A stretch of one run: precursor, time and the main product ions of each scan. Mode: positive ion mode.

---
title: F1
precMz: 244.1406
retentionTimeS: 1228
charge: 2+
mz: [244.1407, 185.0923, 227.1136, 155.0816, 98.0605, 85.0403, 70.0662, 214.1301, 140.0711, 112.0760, 184.1085, 96.2327, 157.0970, 80.1694, 83.7711, 87.5378, 154.0978, 76.7950]
intensity: [100, 32, 9, 8, 7, 6, 4, 4, 4, 4, 2, 2, 2, 2, 2, 2, 1, 1]

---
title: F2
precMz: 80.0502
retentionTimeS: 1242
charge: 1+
mz: [80.0502, 53.0395]
intensity: [100, 2]

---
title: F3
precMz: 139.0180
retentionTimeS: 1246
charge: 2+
mz: [56.9657, 87.9411, 73.8944, 121.7834, 73.9332, 154.5710, 107.8801, 77.1027, 77.0737, 87.9232, 73.9214, 77.1855, 70.6962, 77.1153, 84.1135, 159.0639, 70.9079, 73.8804]
intensity: [100, 33, 33, 27, 26, 26, 26, 25, 25, 25, 24, 24, 24, 23, 22, 21, 21, 21]

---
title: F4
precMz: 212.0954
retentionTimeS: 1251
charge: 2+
mz: [212.0952, 58.0660, 72.0816, 123.0112, 90.0918, 195.1122, 88.0764, 59.0501, 168.0690]
intensity: [100, 5, 4, 3, 3, 3, 1, 1, 1]

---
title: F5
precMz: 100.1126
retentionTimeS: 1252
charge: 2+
mz: [83.0863, 55.0551, 100.1126, 56.0503, 82.0659, 79.3155, 82.9091]
intensity: [100, 57, 27, 27, 9, 3, 3]

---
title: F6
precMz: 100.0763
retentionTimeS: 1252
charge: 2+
mz: [100.0763, 83.0862, 55.0552, 56.0504, 82.0660, 72.0817, 79.1587]
intensity: [100, 33, 20, 12, 4, 1, 1]

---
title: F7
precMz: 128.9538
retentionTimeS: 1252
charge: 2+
mz: [128.9537, 62.9826, 94.0417, 79.7990, 76.4362, 76.4411, 99.8349, 73.2539, 79.7205, 79.7542, 76.3183, 79.7479, 73.3056, 70.2622, 73.2171, 131.6126, 76.3622, 79.7073]
intensity: [100, 24, 6, 3, 3, 3, 2, 2, 2, 2, 2, 2, 2, 2, 2, 2, 2, 2]

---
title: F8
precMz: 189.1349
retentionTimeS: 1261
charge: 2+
mz: [189.1347, 84.0815, 144.1135, 172.1079, 130.0863, 72.0815, 100.0760, 172.1525, 73.0849, 73.7535, 60.0565, 80.4027, 80.3457, 77.0439, 154.6287, 77.0172, 58.9350, 86.3630]
intensity: [100, 41, 29, 13, 10, 8, 4, 4, 4, 3, 3, 3, 3, 3, 3, 3, 3, 3]

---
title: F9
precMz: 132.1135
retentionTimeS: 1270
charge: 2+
mz: [132.1134, 73.0656, 90.0920, 55.0552, 60.0565, 86.0969, 80.1782, 72.0814, 80.4387, 77.9451, 80.3437, 70.6981, 58.9366, 76.8054, 76.7813, 73.6182, 73.7873, 73.8972]
intensity: [100, 25, 23, 21, 18, 9, 3, 3, 3, 3, 2, 2, 2, 2, 2, 2, 2, 2]

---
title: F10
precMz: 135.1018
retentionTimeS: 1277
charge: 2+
mz: [73.0658, 59.0500, 86.6704, 79.2995, 121.7886, 82.9090, 86.7206, 79.3598, 79.3432, 86.7513, 58.9379, 76.0028, 79.3697, 82.8624, 107.8778, 77.9464, 72.8687, 86.6073]
intensity: [100, 61, 33, 30, 28, 28, 28, 25, 25, 24, 22, 22, 22, 22, 21, 21, 21, 21]

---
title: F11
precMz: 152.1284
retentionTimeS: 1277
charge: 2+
mz: [59.0500, 73.0656, 135.1021, 117.0915, 89.0605, 134.0602]
intensity: [100, 18, 14, 11, 8, 5]

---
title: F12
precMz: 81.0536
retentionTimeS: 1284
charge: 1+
mz: [81.0536, 54.0430]
intensity: [100, 1]

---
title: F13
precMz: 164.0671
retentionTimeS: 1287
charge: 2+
mz: [100.0249, 118.0353, 82.0145, 123.0406]
intensity: [100, 33, 22, 10]

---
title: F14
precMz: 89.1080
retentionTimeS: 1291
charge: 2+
mz: [72.0816, 72.0451]
intensity: [100, 4]

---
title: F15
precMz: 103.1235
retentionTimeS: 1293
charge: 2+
mz: [86.0971, 69.0708, 73.7011]
intensity: [100, 8, 3]

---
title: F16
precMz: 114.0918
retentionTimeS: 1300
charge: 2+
mz: [114.0918, 79.0551, 69.0707, 96.0813, 80.3485, 73.7920, 80.2587, 77.0323, 76.9687, 77.0603, 80.3989, 73.7314, 73.8828, 121.7835, 62.8570, 87.8192, 87.8136, 73.7633]
intensity: [100, 7, 5, 4, 1, 1, 1, 1, 1, 1, 1, 1, 1, 1, 1, 1, 1, 1]

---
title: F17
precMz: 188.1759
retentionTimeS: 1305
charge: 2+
mz: [72.0816, 188.1759, 171.1493, 100.0763, 117.1028, 58.0660, 84.0815]
intensity: [100, 88, 55, 53, 17, 6, 5]

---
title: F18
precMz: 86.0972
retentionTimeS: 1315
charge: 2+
mz: [86.0972, 69.0708, 76.9186, 73.7245, 70.7684, 83.9066, 73.7474, 67.9460, 80.2988, 96.2192, 87.7636, 80.2724, 67.9664, 96.3193, 80.3535, 76.8939, 83.8787, 70.7468]
intensity: [100, 5, 2, 2, 2, 2, 2, 1, 1, 1, 1, 1, 1, 1, 1, 1, 1, 1]

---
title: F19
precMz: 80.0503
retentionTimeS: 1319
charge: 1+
mz: [80.0503, 53.0395]
intensity: [100, 2]

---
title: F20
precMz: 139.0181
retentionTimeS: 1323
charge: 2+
mz: [56.9658, 73.9305, 87.9924, 107.8717, 77.1120, 80.5028, 84.1226, 86.3558, 80.5273, 73.9523, 73.9638, 73.8633, 77.1348, 77.9374, 70.9625, 77.1076, 80.5218, 73.7893]
intensity: [100, 24, 22, 22, 22, 20, 19, 19, 19, 19, 19, 19, 18, 18, 16, 16, 16, 16]

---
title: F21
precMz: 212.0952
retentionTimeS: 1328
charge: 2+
mz: [212.0953, 58.0660, 72.0816, 90.0919, 123.0116, 195.1123, 88.0764, 168.0691, 59.0500, 70.0659]
intensity: [100, 5, 4, 3, 3, 2, 1, 1, 1, 1]

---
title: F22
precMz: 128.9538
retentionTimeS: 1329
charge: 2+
mz: [128.9537, 62.9826, 94.0419, 79.6685, 87.0070, 79.6899, 76.3157, 83.2479, 121.7835, 77.9411, 79.6230, 91.1759, 79.6286, 87.0794, 96.2234, 70.2225, 79.6594, 117.0487]
intensity: [100, 21, 7, 2, 2, 2, 2, 2, 2, 2, 2, 2, 2, 2, 2, 2, 2, 2]

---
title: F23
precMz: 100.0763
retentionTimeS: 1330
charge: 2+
mz: [100.0763, 56.0504, 55.0552, 83.0863, 82.0659, 72.0816, 70.4364, 70.6936, 58.9327, 107.8722, 76.5439, 80.0165, 73.4844, 73.4461, 76.6181, 73.3691, 67.7178, 80.0120]
intensity: [100, 15, 5, 4, 4, 1, 1, 1, 1, 1, 1, 1, 1, 1, 1, 1, 1, 1]

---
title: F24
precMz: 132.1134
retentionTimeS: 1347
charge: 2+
mz: [132.1134, 73.0656, 90.0920, 60.0565, 55.0552, 86.0972, 70.4902, 73.4542, 79.9771, 70.4851, 154.3654, 76.6141, 72.0816, 76.7704, 77.9417, 87.4089, 96.1181, 58.9355]
intensity: [100, 25, 20, 16, 16, 6, 1, 1, 1, 1, 1, 1, 1, 1, 1, 1, 1, 1]

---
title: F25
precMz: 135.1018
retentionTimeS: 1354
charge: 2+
mz: [73.0657, 59.0500, 87.0366, 121.7829, 79.6342, 95.5220, 89.0598, 107.8755, 77.9380, 132.7509, 86.3595, 79.6224, 95.6700, 83.0600, 61.0271, 58.9346, 95.6304, 73.4050]
intensity: [100, 26, 25, 20, 18, 18, 17, 17, 16, 16, 15, 14, 14, 13, 13, 13, 13, 12]

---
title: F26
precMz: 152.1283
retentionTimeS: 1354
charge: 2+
mz: [59.0500, 135.1019, 117.0912, 73.0655, 89.0604, 76.5766, 100.1612]
intensity: [100, 16, 16, 16, 4, 3, 3]

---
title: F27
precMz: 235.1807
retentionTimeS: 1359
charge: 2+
mz: [86.0972, 235.1809, 58.0661]
intensity: [100, 47, 5]

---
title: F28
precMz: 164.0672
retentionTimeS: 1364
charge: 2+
mz: [100.0249, 118.0354, 82.0145, 123.0405, 141.0515]
intensity: [100, 40, 22, 10, 6]

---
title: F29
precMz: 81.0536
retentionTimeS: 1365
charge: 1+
mz: [81.0536]
intensity: [100]

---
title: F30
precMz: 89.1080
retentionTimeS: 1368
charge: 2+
mz: [72.0816]
intensity: [100]

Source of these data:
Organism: Homo sapiens
Mass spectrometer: Thermo Q Exactive HF hybrid Orbitrap
This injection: material: feces; time: infancy; clinical group: not peanut allergic (tolerant); allergic infant: Tolerant infant; chromatography: HILIC; SeQuant ZIC-pHILIC (150 x 2.1 mm,5um)
Data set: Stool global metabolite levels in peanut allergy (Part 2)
